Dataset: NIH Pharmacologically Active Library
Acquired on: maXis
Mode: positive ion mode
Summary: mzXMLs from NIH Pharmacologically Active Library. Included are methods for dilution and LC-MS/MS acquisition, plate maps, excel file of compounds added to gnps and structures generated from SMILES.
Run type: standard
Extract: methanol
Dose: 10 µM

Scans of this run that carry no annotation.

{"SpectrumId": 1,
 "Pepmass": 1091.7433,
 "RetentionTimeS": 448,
 "productMz": [240.9602,242.9540,409.1419,410.1453,411.1385,537.3948,577.3368,578.3400,579.3305,580.3304],
 "I": [34,19,11,16,24,14,100,20,53,13]}

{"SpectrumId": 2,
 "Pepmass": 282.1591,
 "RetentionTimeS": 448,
 "productMz": [107.0472,120.0544,123.0792,135.1132,179.0732,180.0786,183.0676,198.1313,226.0967,282.1551],
 "I": [19,32,33,19,20,38,50,23,100,40]}

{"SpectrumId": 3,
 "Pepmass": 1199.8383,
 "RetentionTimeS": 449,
 "productMz": [537.3918,538.3948,539.3939,540.4008,681.4373,685.4304,686.4326,687.4408,1197.7122,1199.8551],
 "I": [100,54,13,4,3,13,5,3,2,2]}

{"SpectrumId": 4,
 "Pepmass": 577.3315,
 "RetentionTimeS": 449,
 "productMz": [168.9388,222.9435,240.9597,242.9573,350.2302,409.1409,411.1398,411.2072,536.4028,575.3751],
 "I": [38,35,82,100,27,64,28,34,25,27]}

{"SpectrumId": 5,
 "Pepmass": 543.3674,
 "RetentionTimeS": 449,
 "productMz": [96.0790,111.1066,190.9334,190.9732,218.9935,231.0159,259.2495,456.0367,540.3966,541.3084],
 "I": [49,47,46,47,80,47,54,55,100,52]}

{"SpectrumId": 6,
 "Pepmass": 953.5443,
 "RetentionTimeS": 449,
 "productMz": [107.0450,147.0839,149.0598,163.1110,471.2407,537.3864,563.2194,564.2307,619.2874,675.3500],
 "I": [47,52,43,66,50,97,100,56,85,53]}

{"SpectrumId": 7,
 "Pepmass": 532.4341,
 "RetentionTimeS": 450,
 "productMz": [105.0003,106.0031,115.0243,143.0141,157.0674,161.0230,180.9427,260.7838,493.3283,529.4301],
 "I": [38,18,45,100,24,29,20,21,23,36]}

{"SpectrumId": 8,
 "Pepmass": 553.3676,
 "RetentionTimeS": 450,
 "productMz": [139.1533,145.1017,164.1065,245.1133,326.2955,329.3280,511.2947,550.6180,551.4694,551.6310],
 "I": [41,48,48,44,44,49,65,100,67,73]}

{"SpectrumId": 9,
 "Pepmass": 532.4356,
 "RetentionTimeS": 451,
 "productMz": [61.0556,66.9750,70.0023,89.0055,104.9964,115.0221,143.0145,144.0224,246.1490,300.9007],
 "I": [21,19,19,32,30,21,100,51,21,21]}

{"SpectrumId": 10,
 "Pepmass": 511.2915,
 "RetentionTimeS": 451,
 "productMz": [89.0117,105.0024,115.0227,134.1004,143.0150,275.1194,276.1184,383.3586,481.3192,511.2982],
 "I": [16,27,66,16,100,35,20,17,18,55]}

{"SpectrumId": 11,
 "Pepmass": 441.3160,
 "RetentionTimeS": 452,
 "productMz": [61.8999,119.0873,147.1178,158.0918,163.1492,189.0173,209.9762,233.1781,359.2459,438.3268],
 "I": [79,71,87,81,81,77,71,77,100,73]}

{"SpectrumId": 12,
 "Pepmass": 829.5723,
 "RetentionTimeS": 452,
 "productMz": [115.0581,491.9885,537.3948,644.4163,659.3665,717.4617,755.5031,756.4836,757.5138,829.5724],
 "I": [21,19,26,22,24,24,100,43,32,45]}

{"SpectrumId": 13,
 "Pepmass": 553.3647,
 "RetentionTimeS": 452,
 "productMz": [111.1171,218.0147,247.1649,275.1102,283.1315,507.9740,511.2886,512.2907,513.3045,527.9904],
 "I": [26,29,26,37,32,25,100,64,30,30]}

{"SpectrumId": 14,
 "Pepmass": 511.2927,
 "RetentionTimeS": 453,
 "productMz": [89.0148,105.0001,115.0195,133.0317,137.1295,143.0152,263.0125,277.3008,509.4818,511.2971],
 "I": [19,28,26,23,17,100,18,17,16,19]}

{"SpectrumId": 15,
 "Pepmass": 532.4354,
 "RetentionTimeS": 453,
 "productMz": [73.9207,104.9978,143.0139,161.0266,163.1491,173.1333,303.3185,438.1014,493.3459,497.2821],
 "I": [32,42,100,30,36,30,30,29,41,31]}

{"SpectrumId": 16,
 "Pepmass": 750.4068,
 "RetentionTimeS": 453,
 "productMz": [242.9615,430.6637,526.4269,537.3776,693.3481,695.3528,709.3787,710.3808,711.3680,712.3850],
 "I": [20,19,22,20,50,21,100,84,77,40]}

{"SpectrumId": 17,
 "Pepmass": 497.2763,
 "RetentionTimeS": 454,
 "productMz": [91.0557,236.0527,441.2125,442.1685,442.2225,443.2214,493.0437,495.2617,495.5749,497.2706],
 "I": [31,27,69,22,22,23,22,42,30,100]}

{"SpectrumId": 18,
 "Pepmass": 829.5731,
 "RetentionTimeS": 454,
 "productMz": [444.3894,687.4392,715.4230,716.4431,755.4998,755.5711,756.4920,757.4899,813.5580,829.5819],
 "I": [22,39,29,31,100,27,38,45,26,42]}

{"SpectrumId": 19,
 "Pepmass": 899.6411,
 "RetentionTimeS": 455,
 "productMz": [107.0449,111.1128,163.1084,258.8907,380.2664,387.2495,441.8379,497.2911,537.3939,538.4001],
 "I": [12,9,19,11,10,9,9,10,100,26]}

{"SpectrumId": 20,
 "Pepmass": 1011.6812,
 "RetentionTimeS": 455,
 "productMz": [341.7670,495.2623,496.2757,497.2732,519.2578,520.2585,537.3921,538.3976,539.3956,540.4010],
 "I": [5,11,6,14,6,5,100,47,20,5]}

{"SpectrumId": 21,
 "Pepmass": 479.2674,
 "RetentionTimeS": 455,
 "productMz": [148.1214,175.0130,251.0457,252.0493,253.0493,307.1107,307.1210,308.1122,477.3306,479.2673],
 "I": [4,5,15,12,5,5,4,4,5,100]}

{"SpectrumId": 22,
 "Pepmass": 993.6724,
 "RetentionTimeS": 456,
 "productMz": [363.1713,364.1714,419.2305,479.2671,480.2683,519.2618,520.2619,537.3952,538.3969,539.3920],
 "I": [20,12,9,74,19,21,7,100,43,16]}

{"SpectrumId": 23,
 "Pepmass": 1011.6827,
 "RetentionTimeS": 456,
 "productMz": [231.0857,253.1333,285.1815,495.2874,497.2682,498.2638,519.2623,537.3922,538.3928,539.3932],
 "I": [5,5,4,6,9,9,6,100,47,16]}

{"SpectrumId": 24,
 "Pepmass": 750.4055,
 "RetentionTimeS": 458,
 "productMz": [333.0740,517.3248,655.3183,693.3387,694.3646,695.3676,709.3785,710.3871,711.3808,712.3850],
 "I": [9,11,10,25,16,9,100,62,35,28]}

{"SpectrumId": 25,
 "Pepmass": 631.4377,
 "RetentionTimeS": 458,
 "productMz": [121.1047,200.1492,225.0648,267.1408,283.0475,310.2102,404.1542,472.3005,629.7365,631.4340],
 "I": [7,7,7,7,7,8,8,8,8,100]}

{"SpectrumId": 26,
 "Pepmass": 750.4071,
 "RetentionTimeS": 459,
 "productMz": [487.1909,653.3190,654.2903,693.3517,694.3519,708.8069,709.3777,710.3784,711.3787,712.3760],
 "I": [13,13,14,37,17,11,100,31,58,42]}

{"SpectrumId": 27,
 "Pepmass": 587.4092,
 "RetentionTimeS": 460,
 "productMz": [48.9420,221.2325,289.1273,380.3479,415.3990,430.7133,435.4102,519.2598,520.2592,587.4127],
 "I": [12,15,14,16,14,14,16,31,16,100]}

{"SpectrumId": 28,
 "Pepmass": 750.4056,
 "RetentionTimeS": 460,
 "productMz": [423.7444,654.3046,689.9428,693.3417,694.3537,709.3779,710.3759,711.3720,712.3871,713.3739],
 "I": [13,21,13,32,20,100,100,89,50,15]}

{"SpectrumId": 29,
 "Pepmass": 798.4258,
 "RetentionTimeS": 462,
 "productMz": [110.0951,136.1100,214.0162,215.0199,295.0748,318.6701,340.1303,341.1341,342.1284,796.5200],
 "I": [9,4,14,4,4,3,100,24,6,4]}

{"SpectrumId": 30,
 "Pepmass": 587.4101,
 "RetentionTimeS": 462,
 "productMz": [127.1447,285.1679,363.1911,472.3874,519.2604,525.5508,551.5114,571.4697,584.3837,587.4141],
 "I": [25,24,21,22,64,25,23,21,24,100]}

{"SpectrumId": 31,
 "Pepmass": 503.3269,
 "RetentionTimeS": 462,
 "productMz": [161.1369,173.1282,183.8862,184.8889,236.0589,247.2054,370.4261,398.2146,500.3541,501.4098],
 "I": [59,56,67,87,71,56,59,70,61,100]}

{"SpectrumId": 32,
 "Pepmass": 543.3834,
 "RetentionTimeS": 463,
 "productMz": [173.1022,184.8972,186.1306,191.1825,215.7928,255.0687,392.1850,540.3877,541.8000,543.3836],
 "I": [11,11,11,10,10,12,12,32,14,100]}

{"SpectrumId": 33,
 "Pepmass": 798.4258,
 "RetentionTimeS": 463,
 "productMz": [122.0970,214.0151,340.1293,341.1336,375.1879,545.9822,583.8743,792.0494,795.5560,796.5380],
 "I": [33,67,100,69,31,30,30,30,38,39]}

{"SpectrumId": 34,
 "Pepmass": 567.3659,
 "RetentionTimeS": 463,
 "productMz": [117.0910,157.1003,185.1327,363.2609,364.2602,468.7568,563.8356,564.3762,565.3895,567.3649],
 "I": [37,58,39,45,45,37,37,61,68,100]}

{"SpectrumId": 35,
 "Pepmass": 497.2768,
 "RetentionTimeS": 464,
 "productMz": [187.1014,197.0783,268.1313,270.3292,273.2199,311.2529,320.7917,321.1697,385.1564,441.2149],
 "I": [64,64,72,79,73,69,65,65,68,100]}

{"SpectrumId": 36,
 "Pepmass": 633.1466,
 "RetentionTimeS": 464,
 "productMz": [266.9973,268.9966,270.0021,301.0598,343.0125,357.0656,358.0707,593.4672,631.3989,633.1517],
 "I": [15,23,16,17,12,19,13,13,37,100]}

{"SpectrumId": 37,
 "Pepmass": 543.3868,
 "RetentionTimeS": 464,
 "productMz": [132.8749,219.1743,232.9444,236.0593,237.1768,292.9070,475.2867,540.3307,541.3141,543.3889],
 "I": [22,26,20,25,23,21,24,31,29,100]}

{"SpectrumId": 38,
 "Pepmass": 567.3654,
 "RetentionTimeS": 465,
 "productMz": [133.0953,157.0966,163.1127,203.1428,218.8916,219.1756,236.1191,252.7980,363.2682,567.3669],
 "I": [41,99,76,98,50,62,63,46,100,58]}

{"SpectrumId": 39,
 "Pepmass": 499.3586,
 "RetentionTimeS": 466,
 "productMz": [124.0710,255.9436,319.3209,369.2076,402.2046,441.2193,462.2852,497.2681,497.3606,499.3576],
 "I": [16,14,14,17,13,19,14,26,20,100]}

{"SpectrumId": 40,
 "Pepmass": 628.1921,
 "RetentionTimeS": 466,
 "productMz": [207.0365,223.0654,267.0029,281.0514,285.0079,300.0602,355.0727,356.0671,359.0285,625.3924],
 "I": [41,50,38,36,91,44,100,72,77,43]}

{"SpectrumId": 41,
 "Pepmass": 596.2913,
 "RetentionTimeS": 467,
 "productMz": [116.0122,119.0894,127.0371,213.1112,358.2544,441.1969,462.5075,497.2660,553.4465,596.2930],
 "I": [5,6,6,5,5,7,5,8,5,100]}

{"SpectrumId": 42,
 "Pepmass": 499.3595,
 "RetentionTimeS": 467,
 "productMz": [231.1673,236.1232,321.1871,321.3155,366.2816,455.3062,496.4955,497.2729,497.3292,499.3597],
 "I": [31,34,30,32,34,31,36,35,70,100]}

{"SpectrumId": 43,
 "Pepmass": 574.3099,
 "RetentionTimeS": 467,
 "productMz": [116.0151,147.1167,203.1047,347.1530,361.1402,375.0767,445.2013,487.1940,533.3640,537.3133],
 "I": [100,33,28,26,28,25,32,27,28,33]}

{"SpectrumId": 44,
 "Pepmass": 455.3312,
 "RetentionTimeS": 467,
 "productMz": [135.1211,158.0643,159.0668,165.0819,166.1218,341.2523,345.1645,375.1491,453.1004,455.3331],
 "I": [10,11,11,12,13,14,11,12,11,100]}

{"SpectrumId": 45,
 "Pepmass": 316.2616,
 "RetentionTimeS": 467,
 "productMz": [133.1043,135.1003,198.1272,230.1526,232.1650,278.9440,286.2151,300.2346,301.2379,316.2612],
 "I": [20,18,19,30,32,20,23,63,43,100]}

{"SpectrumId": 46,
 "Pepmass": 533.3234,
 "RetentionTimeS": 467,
 "productMz": [104.9977,311.2068,347.1356,403.2034,404.2250,406.2220,459.2601,493.3535,521.2672,531.2983],
 "I": [39,35,41,100,67,37,57,37,44,46]}

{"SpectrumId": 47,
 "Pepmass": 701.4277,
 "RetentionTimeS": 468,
 "productMz": [163.1518,216.9228,355.0728,359.8837,389.3480,392.2163,429.3062,645.3618,699.4108,701.4354],
 "I": [18,19,18,17,18,21,18,40,28,100]}

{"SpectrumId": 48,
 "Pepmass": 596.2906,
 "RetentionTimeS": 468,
 "productMz": [122.0939,139.0055,177.9433,242.1465,312.3175,481.2974,497.3114,498.2895,537.4008,596.2875],
 "I": [11,10,10,9,10,10,10,15,11,100]}

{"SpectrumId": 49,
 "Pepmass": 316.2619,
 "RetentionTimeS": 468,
 "productMz": [60.0767,136.9877,174.0907,215.1325,245.7463,256.1760,286.2076,300.2338,301.2347,316.2638],
 "I": [18,16,15,17,15,29,19,49,22,100]}

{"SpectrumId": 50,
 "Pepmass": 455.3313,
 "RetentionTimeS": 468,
 "productMz": [176.1504,188.1454,190.0090,211.1111,229.9133,286.1807,330.2751,382.3072,441.2570,455.3304],
 "I": [23,24,23,26,26,25,22,23,23,100]}

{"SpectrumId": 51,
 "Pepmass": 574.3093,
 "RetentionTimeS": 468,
 "productMz": [244.9981,249.1716,291.0749,291.0957,292.1237,347.1408,389.1361,431.1435,537.3011,545.2800],
 "I": [26,26,48,44,29,31,30,27,100,28]}

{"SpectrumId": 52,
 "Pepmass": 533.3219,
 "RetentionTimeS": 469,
 "productMz": [119.0916,125.1285,137.0995,170.9380,291.0797,328.1084,347.1407,403.2430,517.2796,531.4536],
 "I": [69,55,55,61,100,58,77,57,56,90]}

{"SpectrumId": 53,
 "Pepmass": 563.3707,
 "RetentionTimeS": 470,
 "productMz": [91.0545,97.1001,122.0991,262.0291,341.0134,390.0316,561.1210,561.3867,561.8568,563.3734],
 "I": [32,34,27,27,29,28,22,39,23,100]}

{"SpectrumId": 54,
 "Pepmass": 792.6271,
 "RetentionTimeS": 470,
 "productMz": [61.0090,150.8346,204.1536,219.1736,220.1765,252.1557,351.2779,516.3790,569.4396,570.1194],
 "I": [19,23,28,100,35,21,19,22,32,23]}

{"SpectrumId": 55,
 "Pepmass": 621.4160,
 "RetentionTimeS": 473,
 "productMz": [125.0551,202.1623,207.1736,226.1893,227.1692,242.9556,411.1431,618.9952,619.4097,621.4214],
 "I": [18,19,14,16,19,14,25,16,20,100]}

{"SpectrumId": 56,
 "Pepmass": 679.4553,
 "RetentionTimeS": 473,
 "productMz": [295.9017,383.1266,439.2131,495.2661,511.2642,551.3214,552.0308,567.3253,677.4318,679.4583],
 "I": [22,30,34,48,33,30,21,36,26,100]}

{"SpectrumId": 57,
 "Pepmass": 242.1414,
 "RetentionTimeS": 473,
 "productMz": [117.0716,132.1073,154.0563,156.0912,171.1018,172.1033,183.1045,186.0827,196.1097,198.1295],
 "I": [22,28,25,25,39,25,22,100,22,24]}

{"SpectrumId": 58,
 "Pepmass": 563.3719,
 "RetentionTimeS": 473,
 "productMz": [171.9701,241.9329,284.8120,288.1437,381.1795,548.5944,560.3793,561.3656,561.3998,563.3731],
 "I": [23,18,19,19,19,18,24,42,30,100]}

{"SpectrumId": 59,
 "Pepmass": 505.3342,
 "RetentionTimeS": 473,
 "productMz": [123.1173,203.1779,259.1153,459.3287,467.3423,485.2398,501.5217,503.3428,503.4224,505.3280],
 "I": [54,26,27,25,25,26,26,25,25,100]}

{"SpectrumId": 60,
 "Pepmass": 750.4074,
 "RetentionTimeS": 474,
 "productMz": [654.3246,693.3447,695.3425,696.3392,709.3786,710.3836,711.3796,712.3771,747.5391,750.4152],
 "I": [5,18,15,16,100,43,40,19,6,6]}

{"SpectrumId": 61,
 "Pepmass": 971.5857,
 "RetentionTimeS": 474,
 "productMz": [857.4330,858.4416,859.4626,870.5229,896.4928,897.5082,898.5099,899.5156,953.5759,971.5880],
 "I": [19,40,22,23,28,100,93,35,18,25]}

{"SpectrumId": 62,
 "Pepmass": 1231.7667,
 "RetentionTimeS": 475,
 "productMz": [427.2468,937.5696,954.5495,993.5916,994.6329,1198.7659,1199.7729,1200.7682,1201.7979,1231.7681],
 "I": [26,20,15,22,16,71,56,20,15,100]}

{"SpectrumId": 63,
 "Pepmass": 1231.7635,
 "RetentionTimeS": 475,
 "productMz": [569.3705,703.4252,733.4254,937.5502,994.6020,1198.7623,1199.7642,1200.7592,1229.7330,1231.7585],
 "I": [25,25,21,26,21,79,32,32,25,100]}

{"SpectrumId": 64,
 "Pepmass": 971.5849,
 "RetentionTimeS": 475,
 "productMz": [369.2043,443.2451,537.4033,703.4141,897.5060,898.4932,938.5803,939.5839,940.5808,971.5778],
 "I": [43,44,36,31,42,24,87,34,25,100]}

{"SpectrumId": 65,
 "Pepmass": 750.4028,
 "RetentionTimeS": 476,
 "productMz": [387.2068,631.4251,693.3378,694.3575,695.3429,709.3792,710.3831,711.3772,712.3818,713.3659],
 "I": [15,7,14,9,13,100,49,59,21,10]}

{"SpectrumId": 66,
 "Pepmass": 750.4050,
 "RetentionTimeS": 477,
 "productMz": [387.2082,655.2985,693.3447,694.3385,695.3488,709.3782,710.3827,711.3784,712.3843,713.3895],
 "I": [8,12,17,16,13,100,49,58,17,9]}

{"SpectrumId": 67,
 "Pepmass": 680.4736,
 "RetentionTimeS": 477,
 "productMz": [307.1020,383.1453,439.2014,495.2644,551.3272,552.3343,607.3843,608.3921,677.4474,680.4647],
 "I": [18,34,31,100,68,22,60,18,22,27]}

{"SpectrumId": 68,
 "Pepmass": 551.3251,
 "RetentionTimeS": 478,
 "productMz": [115.9543,184.8835,205.1900,219.2064,296.2850,298.3476,532.4420,549.3578,549.4255,551.3226],
 "I": [9,8,9,8,8,12,8,8,11,100]}

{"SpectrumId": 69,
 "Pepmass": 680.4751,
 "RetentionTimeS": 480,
 "productMz": [327.0725,383.1411,439.1997,440.2153,495.2639,496.2601,551.3286,552.3310,607.3873,608.3924],
 "I": [20,27,50,22,100,23,81,22,37,27]}

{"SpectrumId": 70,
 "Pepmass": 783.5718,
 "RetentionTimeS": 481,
 "productMz": [122.0965,281.1717,301.1406,302.1414,393.2971,394.3010,395.3010,413.2651,414.2668,415.2724],
 "I": [14,3,10,3,100,23,5,64,19,4]}

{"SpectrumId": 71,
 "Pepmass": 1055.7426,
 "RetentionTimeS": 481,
 "productMz": [149.0235,393.2968,394.2981,395.3029,685.4342,686.4373,687.4385,688.4419,703.4559],
 "I": [1,53,12,3,100,33,10,2,1]}

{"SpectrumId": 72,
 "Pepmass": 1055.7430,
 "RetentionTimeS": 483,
 "productMz": [149.0264,281.1734,393.2958,394.2978,395.1706,395.3030,685.4334,686.4361,687.4432,688.4478],
 "I": [4,3,48,15,4,6,100,45,9,4]}

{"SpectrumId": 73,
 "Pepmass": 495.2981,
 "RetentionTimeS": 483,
 "productMz": [108.0731,133.0976,158.9630,179.1430,285.8040,305.1626,315.1699,453.3129,493.4779,495.2913],
 "I": [20,16,14,14,13,13,22,17,13,100]}

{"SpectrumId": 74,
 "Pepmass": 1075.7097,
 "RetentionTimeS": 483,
 "productMz": [355.0681,411.3185,412.3258,413.2661,413.3182,414.2693,419.2699,685.4343,686.4361,687.4389],
 "I": [5,5,4,32,7,19,4,100,58,15]}

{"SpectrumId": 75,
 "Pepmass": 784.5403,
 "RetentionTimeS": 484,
 "productMz": [107.0743,122.0957,123.0949,124.0871,439.1957,495.2656,496.2632,551.3250,607.3904,663.4574],
 "I": [8,100,13,23,12,8,4,11,10,4]}

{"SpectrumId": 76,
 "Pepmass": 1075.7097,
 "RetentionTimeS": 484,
 "productMz": [301.1450,411.3089,413.2621,413.3305,414.2670,414.3563,415.2969,417.3189,685.4362,686.4338],
 "I": [26,12,28,15,13,14,29,17,100,48]}

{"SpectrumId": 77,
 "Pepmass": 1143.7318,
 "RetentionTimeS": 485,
 "productMz": [481.2821,482.2874,483.2845,552.3383,663.4470,664.4494,685.4342,686.4368,687.4396,688.4389],
 "I": [27,9,3,2,2,2,100,49,12,2]}

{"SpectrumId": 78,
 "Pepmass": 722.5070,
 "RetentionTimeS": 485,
 "productMz": [383.1394,439.1978,495.2639,496.2690,551.3243,552.3288,607.3862,608.3994,685.4335,686.4352],
 "I": [5,7,11,4,8,4,6,4,100,25]}

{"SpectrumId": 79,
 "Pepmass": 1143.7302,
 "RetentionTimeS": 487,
 "productMz": [481.2829,482.2859,483.2839,608.3879,664.4688,685.4338,686.4371,687.4398,688.4418],
 "I": [27,8,1,1,1,100,52,12,2]}

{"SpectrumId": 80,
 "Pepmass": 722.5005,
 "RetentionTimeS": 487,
 "productMz": [383.1397,439.2016,440.2043,495.2635,496.2644,551.3237,607.3904,608.3918,685.4325,686.4374],
 "I": [3,6,4,13,6,8,6,4,100,21]}

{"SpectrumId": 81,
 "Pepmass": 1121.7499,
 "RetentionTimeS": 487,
 "productMz": [439.2081,459.3607,460.3620,495.2672,496.2522,551.3276,552.3261,607.3851,608.3987,663.4517],
 "I": [41,28,28,71,37,32,33,100,28,79]}

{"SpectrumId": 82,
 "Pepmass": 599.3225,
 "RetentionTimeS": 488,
 "productMz": [110.0998,125.1285,135.8300,165.0871,311.3088,321.1266,435.1782,595.9352,596.3795,599.3223],
 "I": [6,6,5,6,5,5,5,6,5,100]}

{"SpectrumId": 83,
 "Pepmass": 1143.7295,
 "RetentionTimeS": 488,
 "productMz": [255.9404,291.1754,458.0412,481.2752,481.4634,482.2830,485.3875,685.4272,686.4333,687.4300],
 "I": [14,14,14,40,14,17,19,100,48,20]}

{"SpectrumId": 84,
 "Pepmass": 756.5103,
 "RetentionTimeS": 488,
 "productMz": [94.0662,552.3373,685.4319,686.4393,687.4465,692.4275,711.3789,712.3816,713.3815,714.3615],
 "I": [75,24,100,92,35,23,22,33,22,22]}

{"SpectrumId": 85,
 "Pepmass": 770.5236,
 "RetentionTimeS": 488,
 "productMz": [108.0807,109.0768,110.0777,173.1074,197.1228,387.2695,439.1975,496.2679,685.4228,686.4434],
 "I": [100,34,8,7,7,7,9,12,16,14]}

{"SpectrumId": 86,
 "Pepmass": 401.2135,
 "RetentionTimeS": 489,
 "productMz": [191.1398,200.1129,224.0101,262.0466,264.0425,278.0823,318.1411,324.6512,345.1672,353.1841],
 "I": [83,47,59,63,71,78,49,100,48,87]}

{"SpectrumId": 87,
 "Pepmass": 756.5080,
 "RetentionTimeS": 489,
 "productMz": [94.0415,94.0646,95.0679,495.2599,685.4380,686.4368,687.4479,696.3538,711.3811,712.3829],
 "I": [16,45,26,18,100,75,26,14,21,68]}

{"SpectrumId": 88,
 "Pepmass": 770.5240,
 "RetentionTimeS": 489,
 "productMz": [93.0617,108.0803,109.0766,384.1386,439.1966,551.3127,607.3824,685.4270,688.4391,727.3724],
 "I": [7,100,18,7,10,13,7,19,8,9]}

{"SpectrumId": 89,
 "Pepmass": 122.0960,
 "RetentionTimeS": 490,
 "productMz": [91.9724,92.0468,103.9541,106.0627,107.0702,108.8753,120.0820,122.0972],
 "I": [31,21,24,88,100,15,20,29]}

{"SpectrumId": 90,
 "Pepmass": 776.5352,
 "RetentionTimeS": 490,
 "productMz": [114.0905,116.1002,383.1413,439.2043,440.2051,495.2581,497.2661,607.3907,663.4532,664.4669],
 "I": [51,34,36,57,42,100,58,59,31,28]}

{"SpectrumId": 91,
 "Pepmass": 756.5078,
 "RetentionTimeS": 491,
 "productMz": [47.0052,81.0300,94.0655,342.0248,647.4235,685.4266,686.4370,687.4512,712.3847,713.3802],
 "I": [22,23,67,23,37,95,56,27,74,100]}

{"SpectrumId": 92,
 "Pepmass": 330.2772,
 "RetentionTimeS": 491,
 "productMz": [172.1214,203.1708,216.1378,230.1523,244.1734,245.1790,272.1973,314.2469,315.2511,330.2777],
 "I": [9,9,10,20,10,15,9,55,33,100]}

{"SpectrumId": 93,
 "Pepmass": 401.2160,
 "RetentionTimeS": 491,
 "productMz": [107.0944,133.0629,222.0147,251.7702,266.0978,278.0798,325.1531,331.1364,353.6676,362.0844],
 "I": [82,85,78,79,97,100,87,84,79,82]}

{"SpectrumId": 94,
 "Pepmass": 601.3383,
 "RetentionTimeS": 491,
 "productMz": [185.1407,262.0775,311.3156,371.2387,467.3914,476.8710,584.9180,599.3840,599.3973,601.3395],
 "I": [11,9,8,7,7,7,8,8,7,100]}

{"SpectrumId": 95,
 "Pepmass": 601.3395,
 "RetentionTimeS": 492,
 "productMz": [131.0864,143.0040,147.1103,164.9768,255.0427,382.4426,597.3779,598.3958,599.5350,601.3364],
 "I": [8,8,8,10,8,8,9,9,12,100]}

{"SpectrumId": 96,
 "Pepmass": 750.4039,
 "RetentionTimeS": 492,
 "productMz": [685.4321,686.4390,691.4058,693.3506,694.3496,696.3482,709.3771,710.3749,711.3739,712.3849],
 "I": [62,15,16,17,18,16,100,74,49,29]}

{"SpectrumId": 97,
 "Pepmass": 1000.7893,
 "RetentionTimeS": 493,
 "productMz": [439.1990,495.2646,496.2663,551.3260,552.3291,607.3866,608.3907,663.4524,664.4560,665.4520],
 "I": [37,100,25,84,25,62,29,72,30,17]}

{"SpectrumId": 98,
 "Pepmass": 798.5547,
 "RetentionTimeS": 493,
 "productMz": [98.1225,117.0433,134.0936,136.1110,137.1075,439.1912,496.2722,551.3316,685.4135,795.5456],
 "I": [6,6,14,100,23,7,10,8,9,7]}

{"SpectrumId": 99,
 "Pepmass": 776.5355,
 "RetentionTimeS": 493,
 "productMz": [109.0817,110.0813,114.0896,118.0835,439.1997,495.2500,496.2646,551.3243,552.3323,607.3916],
 "I": [33,31,65,30,51,47,39,100,26,39]}

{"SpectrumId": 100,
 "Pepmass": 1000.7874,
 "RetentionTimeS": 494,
 "productMz": [439.2022,495.2644,496.2665,497.2691,551.3257,552.3298,607.3882,608.3913,663.4525,664.4551],
 "I": [24,100,27,6,61,23,56,22,46,20]}

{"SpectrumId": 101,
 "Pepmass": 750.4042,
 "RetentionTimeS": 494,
 "productMz": [333.0634,685.4313,686.4364,693.3419,694.3484,695.3446,709.3790,710.3752,711.3762,713.3799],
 "I": [14,69,17,32,21,19,100,59,44,14]}

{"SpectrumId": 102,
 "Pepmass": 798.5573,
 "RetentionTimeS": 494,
 "productMz": [93.0595,134.0742,136.1118,137.1072,439.2019,440.1949,440.3746,551.3304,607.3916,796.5369],
 "I": [5,6,100,20,9,5,5,5,5,10]}

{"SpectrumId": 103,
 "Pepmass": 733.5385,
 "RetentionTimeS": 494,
 "productMz": [423.1667,495.2512,634.9064,647.4139,648.4153,688.4435,689.4545,693.9141,720.3794,723.3713],
 "I": [39,42,37,75,50,36,58,40,100,46]}

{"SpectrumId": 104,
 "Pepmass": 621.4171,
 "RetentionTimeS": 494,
 "productMz": [259.1853,315.1797,324.2760,340.3517,377.2990,419.2086,423.2485,618.4990,619.3917,621.4166],
 "I": [8,8,8,8,7,9,8,8,11,100]}

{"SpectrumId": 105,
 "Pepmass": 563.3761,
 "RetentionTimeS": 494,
 "productMz": [135.1163,193.1466,197.1085,213.1022,239.1050,389.7128,451.7198,560.3914,561.3778,563.3746],
 "I": [16,13,11,13,11,14,12,20,21,100]}

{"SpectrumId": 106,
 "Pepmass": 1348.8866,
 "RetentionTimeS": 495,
 "productMz": [663.4557,682.4323,685.4340,686.4366,687.4415,688.4286,691.4169,691.9080,692.4189,692.9178],
 "I": [3,3,100,56,15,5,8,12,5,3]}

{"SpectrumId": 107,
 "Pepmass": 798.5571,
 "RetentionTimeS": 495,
 "productMz": [133.0757,134.0952,136.1120,137.1086,495.2683,607.3694,607.4082,795.5443,796.0584,796.5288],
 "I": [9,14,100,54,7,9,7,11,7,8]}

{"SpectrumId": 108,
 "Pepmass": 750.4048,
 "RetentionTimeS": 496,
 "productMz": [331.1415,487.1774,685.4311,686.4310,693.3513,696.3500,709.3810,710.3849,711.3833,712.3820],
 "I": [9,9,23,19,13,11,100,38,32,29]}

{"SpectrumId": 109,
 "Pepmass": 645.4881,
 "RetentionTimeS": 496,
 "productMz": [148.1261,215.1786,307.1051,431.2752,520.2392,547.2704,618.2122,628.0845,642.4415,645.4846],
 "I": [15,11,11,10,11,10,14,15,10,100]}

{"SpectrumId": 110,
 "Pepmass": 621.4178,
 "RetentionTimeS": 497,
 "productMz": [229.1019,284.3113,311.2944,340.3513,416.1986,473.3350,527.3453,618.4399,619.4090,621.4163],
 "I": [19,18,14,17,14,16,20,17,15,100]}

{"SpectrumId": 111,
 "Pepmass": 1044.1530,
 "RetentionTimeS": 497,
 "productMz": [273.1160,385.2416,386.2440,647.4149,648.4230,691.4067,691.9096,692.4088,692.9100,693.4136],
 "I": [18,100,28,18,14,59,49,31,24,20]}

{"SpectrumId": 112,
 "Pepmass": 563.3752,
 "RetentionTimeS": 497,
 "productMz": [124.1263,201.0711,336.2079,377.3069,440.1117,440.6756,526.1393,561.2762,561.3824,563.3752],
 "I": [11,11,11,11,10,12,10,10,16,100]}

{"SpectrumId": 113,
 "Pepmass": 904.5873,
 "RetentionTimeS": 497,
 "productMz": [186.0814,241.1688,242.1436,242.1888,243.1160,244.1398,244.1651,244.2086,245.1780,686.4389],
 "I": [35,38,100,16,14,13,26,12,12,11]}

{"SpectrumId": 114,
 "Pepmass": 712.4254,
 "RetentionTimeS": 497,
 "productMz": [208.0365,371.1196,479.2237,496.2929,552.1933,552.3340,558.1636,594.1138,647.4094,648.4235],
 "I": [58,59,56,62,62,73,56,57,100,99]}

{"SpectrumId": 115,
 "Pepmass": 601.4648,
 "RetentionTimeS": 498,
 "productMz": [111.1192,135.1188,225.1278,328.1628,517.3768,536.8354,541.3782,599.3945,599.7064,601.4624],
 "I": [11,10,10,17,12,9,11,13,10,100]}

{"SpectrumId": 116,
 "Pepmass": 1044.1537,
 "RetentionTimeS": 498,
 "productMz": [385.2397,386.2490,647.4216,649.4501,691.4108,691.9153,692.4127,692.9148,693.4178,720.3757],
 "I": [56,15,50,15,75,80,100,52,29,18]}

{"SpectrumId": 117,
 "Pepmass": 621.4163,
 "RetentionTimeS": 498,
 "productMz": [268.1798,311.2986,313.2079,324.0435,345.1534,353.1530,602.6980,618.4229,619.4332,621.4151],
 "I": [10,8,8,8,10,8,8,14,17,100]}

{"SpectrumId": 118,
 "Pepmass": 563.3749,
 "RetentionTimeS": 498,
 "productMz": [85.0490,121.0961,193.1884,459.4734,526.3269,551.0442,561.3530,561.3931,561.5219,563.3776],
 "I": [11,11,11,11,9,11,18,17,9,100]}
